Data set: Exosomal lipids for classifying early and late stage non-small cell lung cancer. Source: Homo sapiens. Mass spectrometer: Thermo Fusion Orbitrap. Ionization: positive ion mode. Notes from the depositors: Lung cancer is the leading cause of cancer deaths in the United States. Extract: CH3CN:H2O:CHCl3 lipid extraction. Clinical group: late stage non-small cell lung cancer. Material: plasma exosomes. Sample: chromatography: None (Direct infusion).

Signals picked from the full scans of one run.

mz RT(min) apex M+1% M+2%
609.246 8.79 1.6e5 - -
233.190 8.79 1.5e5 - -
355.105 8.79 1.5e5 - -
995.419 8.79 1.4e5 65 -
414.321 8.79 1.4e5 - -
638.520 8.79 1.3e5 - -
594.161 8.79 1.3e5 173 -
242.284 8.79 1.0e5 - -
482.530 8.79 1.0e5 - -
506.442 8.79 9.7e4 - -
369.110 8.79 7.5e4 - -
701.249 8.79 7.0e4 - -
634.453 8.88 8.3e5 34 -
590.426 8.88 8.2e5 33 -
546.400 8.88 7.7e5 30 -
678.479 8.88 7.5e5 39 -
502.374 8.88 6.0e5 28 -
722.505 8.88 5.9e5 40 -
371.146 8.88 5.1e5 19 -
766.531 8.88 4.3e5 43 -
528.499 8.88 2.5e5 35 -
879.820 8.88 2.0e5 - -
810.557 8.88 1.9e5 42 -
533.454 8.88 1.5e5 36 -
511.472 8.88 1.4e5 - -
514.483 8.88 1.3e5 - -
832.241 8.88 1.2e5 - -
824.770 8.88 1.2e5 - -
519.438 8.88 1.0e5 - -
389.113 8.88 9.9e4 - -
436.309 8.88 9.7e4 - -
854.584 8.88 9.3e4 - -
497.457 8.88 8.8e4 - -
701.293 8.88 6.7e4 - -
458.322 8.88 6.5e4 - -
609.376 8.88 5.9e4 - -
414.296 8.88 5.6e4 - -
480.335 8.88 5.6e4 - -
692.494 8.88 5.2e4 - -
566.624 8.88 5.2e4 - -
